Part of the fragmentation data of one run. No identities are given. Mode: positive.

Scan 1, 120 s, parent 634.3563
<peaks>
634.355 10
571.323 9
392.229 6
392.155 12
391.225 20
343.188 9
341.172 17
328.155 8
292.153 15
256.150 10
245.115 13
245.079 8
244.149 15
244.112 100
227.085 9
181.075 6
147.050 15
129.073 15
</peaks>

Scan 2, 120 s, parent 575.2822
<peaks>
575.281 27
429.211 18
428.207 100
332.156 12
331.151 66
245.111 52
244.111 23
234.090 14
226.101 31
218.118 13
217.114 62
217.064 12
216.079 12
213.103 25
187.084 18
120.050 48
86.061 11
70.026 25
</peaks>

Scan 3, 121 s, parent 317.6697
<peaks>
300.158 36
292.152 16
256.150 17
244.148 15
244.112 46
227.087 33
210.140 13
147.086 10
147.050 27
147.017 11
136.048 100
130.021 22
129.073 83
119.019 18
91.019 13
84.045 25
84.009 11
70.027 28
</peaks>

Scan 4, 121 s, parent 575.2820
<peaks>
575.281 25
429.212 26
428.207 100
331.151 71
323.158 11
314.124 11
245.112 44
244.113 24
234.091 15
226.100 36
218.117 14
217.114 72
217.064 14
216.078 12
213.104 28
187.085 17
120.051 39
70.027 23
</peaks>

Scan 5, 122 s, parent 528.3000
<peaks>
528.294 11
341.210 14
318.155 29
312.179 37
244.148 25
244.112 24
218.103 15
217.099 98
215.120 13
211.124 68
203.081 11
199.087 21
184.130 13
183.127 100
171.089 14
147.051 11
129.073 12
70.026 22
</peaks>

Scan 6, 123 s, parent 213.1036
<peaks>
211.124 33
183.126 14
169.056 12
155.128 10
154.048 40
143.044 10
138.099 29
128.006 8
125.043 8
116.039 10
114.059 14
110.040 12
105.037 12
98.027 30
86.061 17
84.045 8
72.006 8
70.027 100
</peaks>

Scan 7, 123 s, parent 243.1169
<peaks>
241.079 8
197.107 37
195.033 7
181.072 8
169.109 12
154.048 10
141.076 7
130.056 8
130.036 12
129.037 28
120.051 24
110.039 23
91.020 9
87.064 7
86.061 85
85.012 7
84.009 100
70.027 11
</peaks>

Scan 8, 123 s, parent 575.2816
<peaks>
575.282 24
429.209 26
428.207 100
332.152 12
331.151 63
245.111 45
244.112 18
234.090 10
226.101 34
218.116 12
217.114 56
217.062 11
216.078 14
213.103 28
198.102 11
187.086 14
120.051 38
70.026 22
</peaks>

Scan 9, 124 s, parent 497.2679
<peaks>
435.216 9
268.149 4
244.112 13
231.099 14
230.095 100
213.067 20
197.108 5
156.056 5
155.056 48
147.050 5
136.048 4
133.032 8
129.073 9
127.057 29
120.051 4
110.039 5
86.060 7
70.027 13
</peaks>

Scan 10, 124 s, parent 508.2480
<peaks>
508.248 35
437.208 5
420.200 5
419.197 15
392.204 7
391.201 27
228.098 7
227.096 46
209.084 11
181.085 4
166.036 4
156.051 6
138.038 4
111.042 7
110.040 100
86.061 9
</peaks>

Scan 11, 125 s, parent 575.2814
<peaks>
575.281 30
429.211 24
428.207 100
332.153 14
331.150 59
323.160 12
314.120 11
245.111 48
244.112 21
234.091 15
226.101 36
218.116 13
217.114 70
217.063 13
213.104 30
187.086 21
120.051 41
70.026 21
</peaks>

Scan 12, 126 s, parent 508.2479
<peaks>
508.247 38
437.207 4
420.199 5
419.196 16
392.203 7
391.201 27
228.098 7
227.095 47
209.083 10
181.085 4
166.037 4
156.051 5
138.038 3
111.042 7
110.039 100
86.061 9
</peaks>

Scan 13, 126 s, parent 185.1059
<peaks>
185.105 7
183.069 12
144.043 5
142.035 9
140.081 8
130.974 6
128.029 15
116.955 6
115.024 9
114.061 24
113.004 38
112.081 61
98.943 12
97.032 6
86.061 100
84.045 6
72.007 11
69.032 17
</peaks>

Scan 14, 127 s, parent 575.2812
<peaks>
575.281 29
429.210 24
428.207 100
332.152 12
331.150 62
245.111 44
244.112 20
234.091 11
226.101 35
218.116 11
217.114 67
217.063 12
216.079 13
213.103 28
187.086 17
129.073 12
120.050 39
70.026 22
</peaks>

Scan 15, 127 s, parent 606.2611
<peaks>
475.160 17
346.114 69
328.103 16
246.065 14
245.060 85
244.113 56
243.118 36
231.080 71
217.063 70
204.085 14
203.082 100
197.107 22
187.085 19
185.070 19
168.041 15
140.043 15
129.074 14
102.023 14
</peaks>

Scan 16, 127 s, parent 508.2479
<peaks>
508.247 37
437.207 5
420.199 5
419.197 17
392.204 8
391.200 28
228.098 6
227.095 48
209.083 12
181.085 4
166.036 4
156.052 6
138.038 3
111.042 7
110.039 100
86.061 11
</peaks>

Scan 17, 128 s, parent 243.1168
<peaks>
241.081 5
206.065 4
197.107 46
197.051 4
169.110 9
156.052 4
152.081 10
141.074 8
129.037 17
120.050 10
113.077 4
110.040 9
102.020 3
98.943 3
86.061 75
85.011 4
84.008 100
70.027 7
</peaks>

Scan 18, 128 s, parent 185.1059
<peaks>
185.104 4
157.110 5
154.037 5
148.984 4
146.033 4
140.079 15
139.010 3
128.028 17
114.060 14
113.003 34
112.080 27
110.039 3
93.010 4
87.065 5
86.061 100
72.007 11
70.026 10
69.031 14
</peaks>

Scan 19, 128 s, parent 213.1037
<peaks>
211.123 38
185.085 14
183.126 12
168.057 16
155.126 10
154.048 42
153.039 10
143.044 11
140.024 12
138.098 29
130.973 10
130.036 14
125.039 10
116.039 22
105.037 11
98.026 29
86.061 22
70.026 100
</peaks>

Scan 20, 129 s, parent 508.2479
<peaks>
508.248 40
437.206 5
420.199 6
419.197 17
392.204 8
391.201 28
228.099 7
227.095 50
209.083 11
181.085 4
166.037 4
156.051 6
138.038 4
111.042 8
110.040 100
86.061 10
</peaks>

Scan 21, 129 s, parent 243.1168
<peaks>
241.079 5
197.108 51
195.034 5
181.074 4
169.110 8
152.081 8
141.075 10
129.037 20
120.050 12
113.076 4
110.039 13
103.024 4
87.065 5
86.061 89
84.045 4
84.008 100
70.027 6
69.032 5
</peaks>

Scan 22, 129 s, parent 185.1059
<peaks>
183.067 6
157.109 4
144.043 4
140.081 8
139.011 4
128.028 23
117.026 4
114.059 10
113.002 26
112.081 45
97.032 4
96.047 4
87.065 4
86.061 100
84.991 4
84.044 5
72.005 7
69.032 7
</peaks>

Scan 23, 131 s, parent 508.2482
<peaks>
508.248 40
490.236 3
437.208 5
420.199 5
419.197 17
392.204 8
391.201 28
254.134 3
228.099 7
227.096 50
209.083 11
181.085 4
166.037 4
156.051 5
138.038 4
111.043 6
110.040 100
86.061 10
</peaks>

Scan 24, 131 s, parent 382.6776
<peaks>
286.162 72
245.152 14
244.149 100
229.137 20
226.136 16
217.115 30
211.125 28
197.107 24
196.039 33
195.055 32
189.101 17
183.127 55
178.027 19
169.109 21
167.057 45
147.086 32
129.073 21
70.027 30
</peaks>

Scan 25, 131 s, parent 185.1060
<peaks>
185.105 6
183.070 7
141.082 4
140.080 11
137.041 4
128.029 40
114.060 22
113.004 36
112.081 66
97.034 5
95.052 6
87.063 4
86.061 100
84.045 4
84.011 8
72.006 14
70.026 6
69.031 12
</peaks>

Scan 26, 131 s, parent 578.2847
<peaks>
514.283 19
429.211 19
428.207 69
376.181 28
350.127 19
332.116 20
331.150 42
312.179 24
268.115 15
245.111 28
230.139 16
229.136 100
226.100 25
217.114 49
203.082 14
185.070 23
120.050 34
70.027 21
</peaks>

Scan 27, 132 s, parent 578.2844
<peaks>
514.285 18
429.211 14
428.208 43
376.182 31
350.128 17
332.116 20
331.151 30
312.180 25
268.116 16
245.112 18
230.139 14
229.137 100
226.100 17
217.114 30
203.082 15
185.070 26
120.051 24
70.027 18
</peaks>

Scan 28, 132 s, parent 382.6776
<peaks>
286.162 68
259.059 15
244.149 100
229.136 21
226.136 16
217.114 34
211.125 30
197.108 22
196.040 32
195.055 31
189.102 16
183.127 54
178.027 19
169.110 21
167.057 45
147.086 26
129.074 20
70.027 25
</peaks>

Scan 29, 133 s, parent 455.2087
<peaks>
292.118 3
245.096 8
241.064 4
229.137 4
216.123 13
215.120 100
213.067 5
197.108 3
195.056 7
169.109 10
167.057 7
129.073 5
110.039 4
86.061 4
84.008 5
70.027 15
</peaks>

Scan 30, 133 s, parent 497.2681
<peaks>
250.138 4
244.112 4
240.153 4
231.098 15
230.095 100
215.119 4
213.067 15
156.057 6
155.056 49
133.032 7
129.073 5
127.057 30
110.039 4
86.061 4
70.026 12
</peaks>

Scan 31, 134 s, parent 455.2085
<peaks>
245.096 6
241.064 4
216.123 15
215.119 100
213.067 6
195.055 8
169.109 9
167.057 8
84.008 6
70.026 15
</peaks>

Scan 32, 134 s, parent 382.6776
<peaks>
286.162 55
245.151 15
244.148 100
229.136 21
226.137 14
217.114 32
211.124 22
197.107 16
196.039 32
195.055 33
185.069 13
183.127 43
178.026 19
169.110 15
167.057 48
147.086 30
129.073 18
70.026 26
</peaks>

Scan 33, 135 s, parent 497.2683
<peaks>
250.138 4
244.148 4
244.113 3
240.153 4
231.098 15
230.095 100
215.120 7
213.068 15
156.058 6
155.056 47
133.032 8
129.073 4
127.057 28
110.040 3
86.060 4
70.026 10
</peaks>

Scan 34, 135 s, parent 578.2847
<peaks>
514.284 20
428.207 28
376.181 27
350.128 15
332.116 19
331.150 20
312.180 26
268.115 18
259.059 14
245.111 11
230.140 16
229.137 100
226.100 11
217.114 20
203.082 14
185.070 28
120.051 15
70.026 14
</peaks>

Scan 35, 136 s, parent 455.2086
<peaks>
245.096 4
241.065 4
216.123 14
215.120 100
213.068 6
195.055 7
169.110 9
167.057 8
86.061 3
84.008 5
70.026 15
</peaks>

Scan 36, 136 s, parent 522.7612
<peaks>
472.236 30
373.164 14
333.137 19
332.134 100
314.122 16
244.149 16
242.132 28
240.118 20
235.075 46
215.120 16
185.070 29
157.071 21
148.034 30
131.089 18
129.073 27
86.061 35
84.045 16
70.027 19
</peaks>

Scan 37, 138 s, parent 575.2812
<peaks>
514.284 22
428.208 30
376.182 29
358.170 12
350.128 17
332.116 21
331.151 20
312.180 26
268.115 17
259.059 16
245.111 12
229.137 100
217.113 21
203.083 15
185.070 28
120.051 12
120.018 11
70.027 12
</peaks>

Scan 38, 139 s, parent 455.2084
<peaks>
241.065 4
216.123 14
215.120 100
213.067 5
195.056 7
185.143 4
169.109 10
167.058 10
153.113 3
129.073 3
110.039 3
102.022 3
86.061 4
84.008 8
70.026 17
</peaks>

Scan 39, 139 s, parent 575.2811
<peaks>
514.284 23
428.208 27
376.181 30
358.170 11
350.128 17
332.117 21
331.150 19
314.159 13
312.180 25
268.115 17
259.059 15
245.112 11
229.137 100
217.111 20
203.083 14
185.070 26
120.018 12
70.027 12
</peaks>

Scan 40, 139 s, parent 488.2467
<peaks>
342.174 15
341.171 63
311.184 7
245.113 43
244.112 100
227.086 9
218.117 9
217.114 41
216.104 15
215.119 9
197.108 8
183.127 9
147.050 32
130.022 10
129.073 10
120.050 40
86.061 9
70.027 23
</peaks>

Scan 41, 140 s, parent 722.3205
<peaks>
722.320 6
477.192 5
430.212 3
429.211 23
428.208 100
392.156 8
331.150 18
328.154 6
323.160 7
295.099 5
267.101 8
244.112 4
234.090 3
226.100 6
217.062 3
215.120 10
195.091 3
</peaks>

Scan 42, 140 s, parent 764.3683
<peaks>
764.368 100
746.356 7
701.371 18
700.369 37
682.358 8
521.203 12
493.207 9
489.286 12
488.283 39
277.071 35
259.059 11
245.152 9
245.112 7
244.149 75
226.137 11
217.114 33
215.120 41
196.040 13
</peaks>

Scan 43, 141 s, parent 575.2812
<peaks>
514.284 22
428.208 39
376.181 29
363.169 15
350.128 18
332.116 21
331.150 24
314.159 36
312.180 25
268.115 17
266.109 15
259.059 16
245.112 16
229.137 100
217.103 35
185.070 27
120.051 16
70.027 16
</peaks>

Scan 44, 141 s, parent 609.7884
<peaks>
489.286 3
488.283 10
455.208 5
338.124 4
277.071 7
259.060 3
244.149 18
217.116 8
216.123 13
215.120 100
213.068 3
196.040 4
169.110 4
70.026 4
</peaks>

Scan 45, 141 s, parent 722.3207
<peaks>
722.321 6
430.212 4
429.210 26
428.208 100
392.155 8
341.171 3
332.152 3
331.151 19
328.155 5
323.160 7
295.097 4
267.101 9
244.112 4
234.090 3
226.100 6
215.120 9
203.097 3
195.092 3
</peaks>

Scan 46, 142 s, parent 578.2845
<peaks>
514.284 23
428.208 57
376.181 28
363.168 25
350.128 21
332.117 25
331.150 40
314.159 62
312.180 25
266.109 26
245.111 24
235.101 25
229.137 100
226.100 24
217.102 77
185.070 31
120.051 27
70.026 25
</peaks>

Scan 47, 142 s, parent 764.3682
<peaks>
764.368 100
746.356 7
701.372 17
700.368 39
682.357 8
521.203 12
493.208 8
489.286 12
488.283 39
277.071 33
259.060 12
245.152 9
245.111 8
244.149 71
226.137 10
217.114 34
215.120 10
196.040 16
</peaks>

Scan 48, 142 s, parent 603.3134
<peaks>
603.312 21
504.242 6
407.185 10
360.182 4
261.108 6
245.115 14
244.112 100
233.111 7
227.085 5
215.120 5
197.107 19
169.110 13
147.050 17
136.048 11
70.026 5
</peaks>

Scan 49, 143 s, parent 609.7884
<peaks>
521.205 3
489.286 3
488.283 11
455.208 5
338.125 3
314.160 3
277.071 8
259.059 4
244.148 18
244.112 4
217.114 9
216.123 14
215.120 100
213.067 4
196.040 4
169.109 5
167.057 3
70.027 4
</peaks>

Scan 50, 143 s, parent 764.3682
<peaks>
764.367 100
746.357 7
701.372 18
700.368 40
682.357 8
521.204 12
493.207 9
489.286 12
488.282 39
277.071 39
259.059 14
245.152 10
245.111 10
244.149 71
226.136 11
217.114 37
215.119 9
196.039 15
</peaks>

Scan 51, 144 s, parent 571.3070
<peaks>
428.207 14
331.150 8
329.171 6
314.159 4
245.112 5
244.118 4
243.117 21
231.098 13
230.095 100
226.101 5
217.113 9
216.123 7
215.120 44
213.068 12
197.107 7
133.032 6
120.050 5
70.027 8
</peaks>

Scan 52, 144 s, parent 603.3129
<peaks>
603.313 20
504.242 5
407.186 10
360.182 4
261.108 6
245.115 15
244.112 100
233.111 7
227.085 5
197.107 20
169.109 14
147.050 16
136.048 9
70.026 5
</peaks>

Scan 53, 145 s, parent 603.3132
<peaks>
603.313 19
504.242 5
407.185 9
360.182 4
261.108 6
245.115 14
244.112 100
233.111 7
227.085 5
198.110 3
197.107 19
169.110 14
147.050 18
136.048 10
130.021 3
70.026 5
</peaks>

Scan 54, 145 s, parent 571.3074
<peaks>
428.208 12
331.150 7
329.170 6
245.112 5
244.118 4
243.117 22
231.098 13
230.095 100
226.101 5
225.105 4
217.113 9
216.123 6
215.120 44
213.068 13
197.107 7
133.032 7
120.051 5
70.026 8
</peaks>

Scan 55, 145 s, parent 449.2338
<peaks>
280.123 20
279.120 100
233.111 4
201.103 4
182.059 6
143.091 16
136.048 5
129.074 5
120.050 6
116.040 4
110.039 10
86.060 4
72.042 4
70.026 21
</peaks>

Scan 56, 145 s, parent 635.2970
<peaks>
421.165 29
392.155 9
344.171 10
342.174 23
341.171 100
326.160 13
293.119 11
292.116 62
275.088 15
267.101 13
258.093 10
244.113 57
216.123 11
215.120 83
209.072 21
181.075 50
147.050 9
136.048 68
</peaks>

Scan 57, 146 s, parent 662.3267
<peaks>
662.326 22
463.214 18
435.218 41
419.198 25
391.201 39
366.156 22
350.124 20
314.159 54
306.107 69
300.143 33
249.081 27
245.115 14
244.112 100
229.100 31
217.099 33
203.082 94
147.050 19
136.048 34
</peaks>

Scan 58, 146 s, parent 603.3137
<peaks>
603.313 18
504.241 5
407.186 9
360.182 4
261.108 6
245.115 14
244.112 100
233.111 7
227.085 6
197.108 19
169.110 14
147.050 18
136.048 10
130.021 3
70.027 5
</peaks>

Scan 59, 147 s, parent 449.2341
<peaks>
280.123 20
279.120 100
233.111 5
217.114 3
201.103 4
182.059 6
143.091 18
136.048 6
129.074 6
120.051 10
116.040 3
110.040 10
86.061 5
72.042 4
70.027 24
</peaks>

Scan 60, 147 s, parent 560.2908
<peaks>
330.191 5
232.083 7
231.080 50
218.102 13
217.099 100
204.086 4
203.082 38
199.087 4
185.070 3
168.041 3
140.043 3
86.061 5
70.026 7
</peaks>

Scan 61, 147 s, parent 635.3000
<peaks>
421.165 16
392.157 7
342.174 22
341.171 100
328.155 9
293.119 7
292.116 32
275.088 8
267.101 12
245.115 8
244.113 56
217.099 7
216.123 7
215.120 46
209.072 11
181.075 31
147.050 9
136.048 43
</peaks>

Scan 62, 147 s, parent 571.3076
<peaks>
428.208 100
331.150 58
314.158 39
245.111 48
244.113 19
243.117 21
235.101 19
230.095 73
229.136 17
226.101 49
217.111 74
215.120 38
198.105 15
197.107 25
129.074 16
120.051 42
110.040 16
70.026 34
</peaks>

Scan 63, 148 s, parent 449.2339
<peaks>
379.677 11
280.122 19
279.120 100
244.149 10
235.094 17
217.112 14
201.102 17
187.086 47
143.091 25
136.048 24
129.073 37
120.050 53
116.040 15
110.040 52
86.061 27
84.045 17
72.042 10
70.026 54
</peaks>

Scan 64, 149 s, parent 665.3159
<peaks>
463.213 7
436.222 5
435.218 18
366.157 8
314.159 9
301.146 11
300.143 63
244.112 7
230.103 9
229.100 73
217.099 6
207.093 8
204.085 10
203.082 100
201.103 11
136.048 20
86.061 4
70.026 5
</peaks>

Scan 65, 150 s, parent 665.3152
<peaks>
463.213 7
436.221 5
435.218 16
366.157 7
314.159 8
301.145 10
300.142 61
244.112 10
230.104 10
229.100 73
217.099 6
207.093 8
204.085 11
203.082 100
201.103 11
136.048 21
86.061 6
70.027 5
</peaks>

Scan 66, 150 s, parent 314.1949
<peaks>
202.106 4
201.102 53
197.107 7
169.109 18
156.095 7
155.092 100
141.111 9
139.095 11
129.073 5
112.081 26
98.063 17
86.061 6
</peaks>

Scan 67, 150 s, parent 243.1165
<peaks>
230.033 3
197.107 8
182.061 5
144.074 6
132.074 21
120.050 5
110.040 8
86.061 60
84.044 5
84.008 100
70.027 9
</peaks>

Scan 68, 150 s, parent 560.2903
<peaks>
333.100 27
291.087 23
244.112 51
241.101 45
231.080 17
229.136 100
217.100 49
203.082 26
201.102 16
197.107 16
187.086 18
183.127 15
182.022 66
158.056 72
136.048 16
129.074 19
86.061 16
70.027 23
</peaks>

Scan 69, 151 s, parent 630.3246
<peaks>
630.325 26
484.252 4
391.190 10
387.195 8
369.183 8
245.115 16
244.112 100
240.117 7
227.085 6
222.105 3
147.050 17
129.073 5
</peaks>

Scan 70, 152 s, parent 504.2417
<peaks>
502.273 10
259.076 7
245.115 15
244.112 100
233.111 22
227.085 11
215.119 9
197.107 18
147.050 38
136.048 16
130.021 18
129.073 12
120.050 8
110.039 9
102.022 9
86.061 12
84.009 10
70.027 17
</peaks>

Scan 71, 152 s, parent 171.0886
<peaks>
169.052 100
168.044 15
142.038 7
115.023 33
</peaks>

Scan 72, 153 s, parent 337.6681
<peaks>
261.108 16
245.116 13
244.112 100
234.114 7
233.111 48
227.084 23
171.089 9
148.053 4
147.050 56
144.094 5
143.091 70
136.048 22
130.021 31
115.056 4
110.040 4
84.009 5
72.043 17
70.026 26
</peaks>

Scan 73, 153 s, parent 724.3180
<peaks>
724.318 9
508.237 9
438.201 14
437.198 48
429.211 22
428.208 100
392.156 8
332.150 10
331.151 18
323.160 8
314.137 11
288.106 11
267.101 8
253.103 11
217.063 20
185.070 16
167.057 9
120.051 8
</peaks>

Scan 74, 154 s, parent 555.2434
<peaks>
284.133 3
283.130 12
246.100 15
245.096 100
244.112 5
136.048 26
120.051 18
70.027 8
</peaks>

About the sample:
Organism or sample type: Staphylococcus sp.
Acquired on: impact HD
Sample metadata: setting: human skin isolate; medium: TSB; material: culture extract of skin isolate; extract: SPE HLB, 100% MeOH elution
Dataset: Human Skin Microbiome Isolates
